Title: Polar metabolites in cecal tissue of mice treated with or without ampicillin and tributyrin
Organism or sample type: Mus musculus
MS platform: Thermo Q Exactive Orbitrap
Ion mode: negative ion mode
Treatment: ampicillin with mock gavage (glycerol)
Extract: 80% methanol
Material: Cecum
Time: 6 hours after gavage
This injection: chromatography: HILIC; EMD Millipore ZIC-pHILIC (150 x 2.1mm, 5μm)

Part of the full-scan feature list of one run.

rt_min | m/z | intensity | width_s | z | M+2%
18.16 | 655.111 | 8.9e4 | 9 | 1 | -
18.16 | 693.065 | 6.4e4 | 11 | 1 | -
18.16 | 791.041 | 3.8e4 | 9 | 1 | -
18.18 | 180.981 | 3.5e4 | 13 | - | -
18.19 | 747.078 | 1.7e5 | 13 | 1 | 17
18.19 | 807.015 | 5.6e4 | 11 | 1 | 30
18.19 | 695.049 | 4.1e4 | 11 | - | -
18.22 | 62.997 | 1.6e5 | 321 | - | -
18.22 | 61.008 | 3.9e4 | 7 | - | -
18.22 | 275.089 | 3.5e4 | 13 | - | -
18.22 | 671.084 | 2.9e5 | 13 | 1 | 17
18.22 | 610.114 | 1.3e5 | 11 | - | -
18.25 | 130.958 | 9.1e4 | 7 | - | -
18.25 | 709.040 | 1.4e5 | 13 | 1 | 26
18.25 | 785.033 | 1.4e5 | 13 | 1 | 27
18.25 | 690.058 | 6.4e4 | 11 | 1 | -
18.25 | 679.068 | 4.9e4 | 11 | 2 | -
18.25 | 668.062 | 4.3e4 | 17 | - | -
18.28 | 111.009 | 2.5e5 | 13 | 1 | -
18.28 | 306.067 | 1.3e5 | 15 | 2 | -
18.28 | 195.051 | 9.8e4 | 87 | - | -
18.28 | 261.073 | 6.7e4 | 9 | - | -
18.28 | 272.089 | 4.3e4 | 17 | - | -
18.28 | 304.061 | 3.4e4 | 13 | - | -
18.28 | 822.989 | 7.4e4 | 13 | 1 | 38
18.28 | 698.049 | 7.2e4 | 9 | 1 | -
18.28 | 717.027 | 6.4e4 | 9 | 2 | -
18.28 | 755.023 | 6.2e4 | 9 | 2 | -
18.28 | 667.064 | 5.2e4 | 17 | - | -
18.28 | 736.045 | 3.7e4 | 9 | 2 | -
18.28 | 729.011 | 3.4e4 | 9 | - | -
18.28 | 717.063 | 3.4e4 | 9 | 2 | -
18.31 | 482.961 | 1.6e5 | 17 | 1 | -
18.31 | 808.974 | 9.7e4 | 11 | 1 | 36
18.31 | 706.035 | 9.2e4 | 9 | 2 | -
18.31 | 774.001 | 5.8e4 | 7 | 1 | -
18.31 | 762.970 | 5.3e4 | 13 | 1 | 47
18.31 | 860.943 | 5.1e4 | 11 | 1 | -
18.31 | 793.973 | 5.0e4 | 8 | 1 | -
18.31 | 725.515 | 4.9e4 | 9 | 1 | -
18.34 | 307.151 | 5.8e4 | 9 | - | -
18.37 | 170.021 | 1.0e5 | 15 | - | -
18.37 | 239.140 | 4.5e4 | 114 | - | -
18.38 | 554.124 | 1.4e5 | 15 | 1 | -
18.38 | 591.175 | 9.4e4 | 10 | 2 | -
18.40 | 343.025 | 8.8e4 | 8 | - | -
18.40 | 324.047 | 8.8e4 | 10 | 2 | -
18.44 | 442.018 | 3.9e4 | 20 | 1 | -
18.47 | 61.008 | 3.7e4 | 17 | - | -
18.50 | 98.956 | 1.8e5 | 16 | - | -
18.50 | 180.922 | 1.3e5 | 16 | - | -
18.50 | 115.040 | 8.8e4 | 89 | - | -
18.50 | 145.014 | 5.0e4 | 48 | - | -
18.53 | 106.041 | 2.0e5 | 16 | - | -
18.53 | 302.839 | 6.6e4 | 18 | - | -
18.53 | 134.916 | 3.8e4 | 18 | - | -
18.60 | 111.009 | 2.7e5 | 10 | - | -
18.60 | 131.083 | 8.5e4 | 23 | - | -
18.60 | 488.746 | 6.4e4 | 27 | - | -
18.60 | 602.718 | 6.0e4 | 25 | 1 | 45
18.63 | 72.970 | 1.8e5 | 31 | - | -
18.63 | 322.838 | 1.1e5 | 18 | - | -
18.63 | 240.875 | 6.8e4 | 18 | - | -
18.63 | 154.915 | 5.7e4 | 23 | - | -
18.63 | 352.831 | 3.6e4 | 20 | - | -
18.64 | 518.756 | 6.9e4 | 27 | 1 | -
18.64 | 686.680 | 4.0e4 | 25 | - | -
18.64 | 572.707 | 3.7e4 | 25 | - | -
18.66 | 144.955 | 3.3e5 | 25 | - | -
18.66 | 238.877 | 3.0e5 | 22 | - | -
18.66 | 268.887 | 1.8e5 | 20 | - | -
18.66 | 139.976 | 1.7e5 | 20 | - | -
18.66 | 350.833 | 1.4e5 | 22 | - | -
18.66 | 236.861 | 1.3e5 | 22 | - | -
18.66 | 72.995 | 9.2e4 | 25 | - | -
18.66 | 212.921 | 8.9e4 | 22 | - | -
18.66 | 180.931 | 8.4e4 | 89 | - | -
18.66 | 182.910 | 7.9e4 | 25 | - | -
18.66 | 320.822 | 6.1e4 | 18 | - | -
18.66 | 296.882 | 5.6e4 | 23 | - | -
18.66 | 352.849 | 5.6e4 | 22 | - | -
18.66 | 282.867 | 4.7e4 | 22 | - | -
18.66 | 61.008 | 3.8e4 | 10 | - | -
18.67 | 490.762 | 5.1e4 | 27 | 1 | -
18.67 | 460.751 | 3.6e4 | 27 | - | -
18.70 | 160.949 | 1.2e5 | 31 | - | -
18.70 | 184.926 | 7.7e4 | 23 | - | -
18.70 | 198.905 | 5.6e4 | 16 | - | -
18.70 | 125.979 | 3.9e4 | 29 | - | -
18.70 | 270.885 | 3.8e4 | 22 | - | -
18.73 | 112.023 | 8.6e4 | 477 | - | -
18.73 | 312.937 | 4.4e4 | 18 | - | -
18.76 | 112.052 | 2.3e5 | 68 | - | -
18.76 | 139.976 | 1.7e5 | 14 | - | -
18.79 | 106.041 | 1.9e5 | 8 | - | -
18.79 | 102.963 | 7.2e4 | 27 | - | -
18.79 | 60.977 | 3.4e4 | 21 | - | -
18.82 | 111.009 | 3.2e5 | 12 | - | -
18.82 | 252.913 | 1.1e5 | 14 | - | -
18.82 | 94.981 | 8.4e4 | 43 | - | -
